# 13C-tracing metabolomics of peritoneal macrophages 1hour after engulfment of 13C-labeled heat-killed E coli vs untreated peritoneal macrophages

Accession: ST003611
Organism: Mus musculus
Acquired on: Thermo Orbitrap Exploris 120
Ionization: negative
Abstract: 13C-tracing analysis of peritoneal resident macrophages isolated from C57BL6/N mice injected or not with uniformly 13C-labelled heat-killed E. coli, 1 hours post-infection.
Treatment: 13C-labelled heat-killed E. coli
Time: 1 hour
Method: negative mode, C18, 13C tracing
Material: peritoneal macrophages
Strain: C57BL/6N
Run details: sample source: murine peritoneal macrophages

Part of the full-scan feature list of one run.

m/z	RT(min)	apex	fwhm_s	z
291.210	3.08	5.7e5	2	1
256.233	3.08	4.7e5	2	-
301.239	3.08	3.7e5	2	-
267.273	3.08	3.4e5	1	1
270.283	3.08	2.6e5	2	-
315.254	3.08	2.4e5	2	-
557.497	3.08	2.0e5	3	-
429.213	3.08	1.8e5	6	-
957.800	3.08	1.8e5	1	-
897.813	3.08	1.8e5	2	1
515.282	3.08	1.6e5	6	-
355.158	3.08	1.6e5	1	-
389.288	3.08	1.4e5	2	-
113.989	3.08	1.4e5	22	-
137.987	3.08	1.3e5	16	-
411.179	3.08	1.1e5	4	-
159.030	3.08	1.0e5	2	-
313.239	3.08	1.0e5	25	-
305.216	3.08	9.8e4	4	-
79.957	3.08	9.1e4	4	-
441.263	3.08	3.9e5	32	-
533.455	3.08	2.1e5	1	-
807.602	3.08	2.0e5	2	-
155.071	3.08	1.6e5	32	-
353.137	3.08	1.5e5	8	-
542.301	3.08	1.2e5	4	-
265.267	3.08	1.2e5	1	-
235.112	3.08	1.1e5	3	-
311.296	3.09	7.8e5	4	-
337.236	3.09	4.9e5	3	-
249.078	3.09	1.8e5	45	-
486.273	3.09	1.8e5	28	-
344.174	3.09	1.3e5	2	-
134.897	3.09	1.1e5	4	-
367.153	3.09	1.1e5	3	-
160.070	3.09	1.0e5	3	-
389.282	3.09	9.4e4	3	-
513.366	3.09	2.4e5	39	-
97.328	3.09	2.0e5	2	-
127.076	3.09	1.4e5	2	-
597.350	3.09	1.3e5	28	-
365.137	3.09	1.3e5	9	-
235.137	3.09	1.2e5	27	-
712.492	3.09	1.2e5	3	-
241.145	3.09	1.1e5	3	-
445.239	3.10	1.3e5	2	-
287.150	3.10	1.2e5	5	-
269.103	3.10	1.1e5	4	-
212.979	3.10	1.1e5	5	-
103.004	3.10	9.1e4	2	-
755.526	3.10	9.7e4	4	-
299.309	3.11	3.3e5	2	-
138.971	3.11	1.0e5	2	-
276.054	3.11	9.3e4	6	-
436.283	3.11	7.6e5	9	1
97.328	3.11	2.1e5	3	-
337.311	3.11	1.8e5	2	-
297.302	3.11	1.3e5	1	-
487.346	3.11	1.0e5	5	-
393.313	3.11	1.0e5	3	-
140.986	3.11	1.0e5	17	-
327.164	3.11	9.8e4	4	-
365.253	3.11	9.6e4	4	-
764.556	3.11	9.5e4	4	-
309.111	3.11	9.4e4	6	-
443.357	3.12	1.9e5	2	-
178.067	3.12	1.7e5	5	-
537.489	3.12	1.3e5	1	-
790.559	3.12	1.2e5	21	-
317.161	3.12	1.1e5	5	-
203.056	3.12	1.0e5	6	-
377.237	3.12	9.0e5	2	1
129.056	3.12	8.6e5	3	-
317.225	3.12	3.6e5	2	-
755.640	3.12	3.5e5	2	1
327.254	3.12	2.0e5	3	-
363.252	3.12	1.5e5	2	-
67.950	3.12	1.5e5	1	-
271.228	3.12	1.3e5	7	-
489.362	3.12	1.2e5	4	-
215.129	3.12	1.1e5	4	-
291.145	3.12	9.6e4	2	-
341.270	3.12	9.0e4	4	-
487.268	3.13	2.5e5	27	-
724.527	3.13	2.1e5	15	-
342.173	3.13	1.8e5	4	-
84.009	3.13	1.8e5	38	-
587.454	3.13	1.6e5	1	-
136.893	3.13	1.5e5	5	-
128.010	3.13	1.5e5	16	-
793.557	3.13	1.3e5	5	-
521.334	3.13	1.2e5	1	-
389.336	3.13	1.1e5	14	-
752.558	3.13	1.1e5	4	-
271.082	3.13	1.0e5	2	-
319.223	3.13	1.0e5	2	-
78.919	3.13	8.5e5	14	-
367.270	3.13	2.8e5	6	-
339.327	3.13	2.3e5	4	-
362.282	3.14	1.2e5	4	-
505.375	3.14	1.0e5	4	-
65.014	3.14	1.0e5	5	-
409.163	3.14	9.7e4	14	-
189.040	3.14	9.6e4	4	-
185.155	3.14	9.5e4	3	-
180.034	3.14	8.0e5	6	-
295.095	3.14	1.6e5	2	-
451.325	3.14	1.4e5	17	-
377.299	3.14	1.3e5	6	-
778.560	3.14	1.1e5	5	-
192.083	3.14	1.1e5	2	-
126.905	3.14	1.3e5	8	-
351.122	3.14	1.1e5	5	-
175.061	3.14	1.1e5	5	-
248.973	3.14	9.1e4	3	-
804.576	3.15	1.2e5	22	-
389.296	3.15	3.8e5	7	-
731.436	3.15	1.3e5	2	-
369.268	3.15	1.3e5	8	-
820.598	3.15	1.2e5	2	-
227.129	3.15	1.1e5	9	-
395.293	3.15	1.1e5	3	-
801.565	3.16	8.1e5	5	1
235.112	3.16	1.1e5	3	-
840.576	3.16	1.1e5	19	-
182.010	3.16	9.1e4	3	-
138.971	3.16	1.3e5	5	-
79.957	3.17	1.6e5	5	-
301.129	3.17	1.2e5	26	-
365.279	3.17	1.2e5	3	-
353.306	3.17	1.3e5	2	-
846.621	3.17	1.2e5	5	-
97.328	3.18	2.0e5	4	-
703.600	3.18	1.8e5	11	-
871.691	3.18	1.2e5	13	-
305.216	3.18	1.2e5	3	-
366.222	3.18	2.1e5	8	-
365.343	3.18	2.0e5	5	-
656.459	3.18	1.8e5	8	-
450.297	3.18	1.2e5	2	-
487.346	3.18	1.1e5	3	-
153.869	3.18	1.1e5	6	-
197.082	3.18	1.0e5	7	-
269.103	3.18	9.2e4	4	-
83.058	3.18	4.1e5	5	-
637.560	3.18	2.1e5	1	1
751.530	3.18	1.8e5	5	-
83.170	3.18	1.5e5	5	-
674.485	3.18	1.5e5	15	-
763.511	3.18	1.3e5	5	-
315.181	3.18	1.1e5	3	-
702.536	3.18	1.0e5	3	-
509.387	3.18	9.4e4	2	-
763.571	3.19	5.6e5	5	-
367.269	3.19	2.9e5	4	-
393.278	3.19	1.4e5	4	-
130.957	3.19	1.4e5	3	-
715.493	3.19	1.2e5	2	-
785.534	3.19	1.1e5	3	-
539.326	3.19	1.1e5	7	-
736.553	3.19	1.0e5	3	-
417.322	3.19	2.3e5	2	-
816.576	3.19	1.2e5	9	-
341.270	3.19	1.1e5	3	-
95.976	3.20	1.1e5	2	-
68.996	3.20	7.9e5	61	-
750.526	3.20	5.9e5	4	-
735.550	3.20	1.5e5	5	-
283.137	3.20	1.2e5	11	-
342.173	3.20	1.1e5	5	-
311.296	3.20	1.1e5	3	-
793.559	3.20	9.9e4	2	-
199.134	3.20	9.5e4	4	-
116.926	3.21	3.1e5	6	-
365.280	3.21	1.2e5	9	-
135.042	3.21	1.1e5	4	-
772.528	3.21	1.0e5	1	-
485.271	3.21	5.8e5	48	-
737.556	3.21	3.1e5	4	1
761.562	3.21	2.4e5	5	1
764.575	3.21	2.2e5	5	1
633.459	3.21	1.3e5	4	-
614.563	3.21	1.2e5	11	-
487.419	3.21	1.2e5	7	-
515.282	3.21	1.1e5	2	-
185.075	3.21	1.1e5	5	-
203.056	3.21	1.0e5	4	-
351.121	3.21	9.9e4	3	-
411.348	3.21	9.3e4	5	-
704.569	3.22	7.9e5	59	-
180.034	3.22	7.0e5	24	-
389.293	3.22	4.8e5	15	-
714.508	3.22	3.9e5	3	1
433.333	3.22	2.9e5	2	-
82.281	3.22	2.5e5	3	-
767.523	3.22	2.4e5	2	1
681.480	3.22	1.7e5	14	-
570.331	3.22	1.6e5	14	-
98.025	3.22	1.2e5	17	-
369.268	3.22	1.0e5	1	-
755.526	3.22	1.0e5	6	-
82.392	3.22	1.0e5	2	-
821.566	3.22	1.4e5	5	-
712.492	3.22	1.3e5	9	-
687.579	3.22	1.3e5	10	-
178.067	3.22	1.1e5	4	-
129.056	3.23	7.3e5	6	-
367.269	3.23	2.8e5	8	-
645.131	3.23	1.5e5	1	-
145.087	3.23	9.3e4	7	-
365.137	3.23	1.1e5	13	-
160.070	3.23	9.9e4	2	-
294.183	3.23	1.2e5	7	-
126.936	3.24	2.0e5	21	-
445.336	3.24	1.1e5	8	-
355.285	3.24	1.0e5	2	-
599.544	3.24	3.1e5	3	1
393.169	3.24	9.5e4	10	-
197.082	3.24	9.1e4	4	-
401.141	3.25	1.1e5	9	-
317.161	3.25	1.1e5	4	-
365.237	3.25	1.1e5	2	-
846.621	3.25	9.5e4	2	-
297.280	3.25	2.3e5	2	-
212.979	3.25	1.1e5	7	-
579.358	3.25	9.1e4	1	-
453.395	3.26	2.0e5	3	-
365.249	3.26	1.4e5	15	-
329.161	3.26	1.1e5	4	-
513.355	3.26	3.0e5	18	-
305.216	3.26	1.2e5	5	-
213.186	3.26	1.1e5	6	-
229.145	3.26	1.0e5	21	-
505.375	3.26	9.4e4	5	-
796.546	3.27	1.1e5	6	-
515.282	3.27	9.9e4	6	-
173.046	3.27	9.0e5	9	1
65.015	3.27	9.4e4	5	-
129.056	3.27	7.0e5	18	-
369.267	3.27	1.2e5	5	-
192.083	3.28	1.1e5	10	-
325.179	3.28	1.1e5	4	-
100.934	3.28	9.6e4	4	-
239.060	3.28	9.4e4	7	-
97.328	3.29	1.8e5	2	-
301.129	3.29	1.1e5	10	-
299.187	3.29	1.0e5	3	-
389.295	3.29	3.8e5	8	-
212.979	3.29	1.1e5	10	-
294.183	3.29	1.1e5	14	-
160.070	3.29	9.7e4	1	-
819.496	3.29	9.6e4	3	-
536.406	3.30	1.7e5	5	-
365.252	3.30	9.9e4	8	-
369.268	3.30	1.2e5	10	-
705.571	3.31	3.7e5	48	-
178.067	3.31	1.2e5	8	-
213.113	3.31	1.2e5	5	-
196.843	3.31	1.1e5	25	-
79.957	3.31	1.0e5	2	-
603.448	3.31	9.2e4	4	-
417.322	3.32	8.2e5	2	1
393.278	3.32	7.4e5	2	1
462.299	3.32	3.1e5	8	-
701.513	3.32	1.1e5	2	-
255.124	3.32	9.9e4	8	-
325.167	3.32	1.2e5	5	-
126.905	3.32	1.1e5	6	-
279.101	3.32	9.3e4	6	-
271.228	3.32	9.3e4	2	-
702.536	3.33	1.3e5	9	-
799.550	3.33	1.3e5	4	-
731.436	3.33	1.2e5	9	-
706.573	3.33	1.2e5	5	-
495.304	3.33	1.1e5	1	-
276.058	3.33	9.5e4	2	-
679.546	3.33	7.4e5	43	-
747.565	3.33	1.4e5	4	-
536.406	3.33	1.4e5	13	-
182.010	3.33	1.1e5	4	-
764.556	3.33	9.5e4	6	-
444.245	3.33	9.3e4	5	-
333.280	3.34	1.9e5	1	-
365.237	3.34	1.4e5	2	-
443.260	3.34	9.7e4	5	-
285.134	3.34	9.7e4	8	-
820.563	3.34	9.4e4	4	-
377.299	3.34	9.2e4	6	-
558.402	3.34	9.1e4	6	-
80.917	3.34	9.3e5	21	-
599.544	3.34	3.9e5	2	1
633.459	3.34	1.6e5	11	-
295.137	3.34	1.0e5	8	-
199.134	3.34	1.0e5	2	-
367.269	3.35	2.4e5	9	-
145.087	3.35	9.7e4	5	-
420.152	3.35	9.6e4	3	-
687.579	3.35	9.3e4	3	-
135.971	3.36	4.3e5	62	-
718.530	3.36	9.8e4	12	-
213.186	3.36	9.6e4	4	-
712.492	3.36	1.2e5	6	-
259.082	3.36	1.2e5	15	-
97.328	3.37	1.3e5	2	-
846.621	3.37	1.0e5	6	-
681.552	3.37	9.4e4	7	-
365.280	3.38	1.1e5	3	-
97.328	3.39	1.5e5	9	-
838.556	3.39	9.5e4	4	-
796.546	3.39	9.3e4	2	-
173.046	3.39	8.0e5	8	-
653.459	3.39	6.9e5	46	-
495.303	3.39	1.8e5	2	-
816.576	3.39	1.2e5	12	-
321.211	3.39	1.1e5	14	-
395.293	3.39	9.3e4	8	-
317.161	3.39	9.0e4	9	-
295.264	3.40	5.2e5	2	1
359.296	3.40	3.3e5	2	1
459.327	3.40	2.4e5	2	-
411.179	3.40	1.4e5	4	-
279.101	3.40	1.0e5	2	-
429.213	3.40	9.6e4	3	-
159.939	3.41	5.3e5	19	-
345.168	3.41	1.1e5	2	-
148.953	3.41	2.0e5	23	-
603.448	3.41	9.2e4	3	-
811.551	3.41	1.3e5	17	-
113.989	3.41	1.1e5	16	-
136.893	3.41	1.1e5	9	-
309.111	3.41	1.0e5	12	-
307.195	3.42	1.8e5	19	-
213.113	3.42	1.2e5	8	-
325.167	3.42	1.0e5	2	-
337.206	3.42	1.0e5	11	-
83.025	3.42	3.8e5	1	-
315.181	3.42	9.1e4	3	-
153.869	3.43	1.4e5	12	-
840.576	3.43	9.5e4	2	-
112.015	3.43	9.1e4	6	-
185.075	3.44	1.4e5	9	-
116.035	3.44	9.3e4	2	-
116.931	3.45	9.0e5	2	-
793.539	3.45	3.6e5	20	-
821.566	3.45	1.3e5	12	-
514.359	3.45	1.2e5	22	-
467.411	3.45	9.9e4	2	-
595.370	3.45	9.2e4	3	-
795.550	3.45	2.0e5	26	-
331.140	3.45	1.1e5	17	-
79.957	3.46	1.2e5	3	-
371.138	3.46	1.0e5	3	-
706.573	3.46	9.0e4	10	-
68.996	3.46	7.8e5	17	-
367.270	3.46	2.5e5	7	-
290.776	3.47	1.6e5	15	-
468.290	3.47	1.1e5	7	-
116.035	3.47	1.0e5	3	-
796.546	3.47	9.4e4	7	-
365.137	3.47	1.2e5	15	-
444.245	3.47	1.0e5	5	-
423.384	3.48	2.1e5	4	-
314.168	3.48	1.1e5	14	-
212.979	3.48	1.0e5	4	-
509.387	3.48	9.8e4	4	-
885.550	3.48	1.2e5	6	-
365.280	3.48	9.4e4	4	-
445.239	3.49	2.0e5	15	-
126.905	3.49	1.3e5	8	-
257.176	3.49	1.1e5	22	-
813.549	3.49	9.3e4	6	-
314.328	3.49	6.8e5	2	-
312.321	3.49	3.5e5	2	-
313.325	3.49	2.3e5	2	-
79.957	3.49	9.5e4	3	-
295.264	3.50	3.0e5	2	-
655.455	3.50	2.7e5	34	-
310.315	3.50	1.3e5	2	-
311.318	3.50	1.1e5	2	-
804.576	3.50	1.0e5	3	-
351.122	3.50	9.7e4	13	-
301.166	3.50	9.1e4	5	-
459.327	3.50	3.2e5	2	1
227.129	3.50	1.1e5	20	-
222.121	3.50	9.2e4	6	-
678.553	3.50	9.1e5	43	-
820.563	3.50	1.5e5	4	-
155.866	3.50	9.9e4	9	-
307.095	3.50	9.2e4	21	-
495.304	3.51	2.0e5	3	-
112.015	3.51	1.0e5	2	-
289.129	3.52	9.2e4	3	-
367.270	3.53	2.3e5	1	-
276.054	3.53	1.5e5	13	-
369.267	3.53	1.1e5	4	-
80.917	3.53	8.1e5	3	-
365.249	3.53	1.1e5	8	-
687.578	3.53	1.1e5	12	-
279.101	3.53	9.5e4	6	-
585.360	3.54	1.1e5	16	-
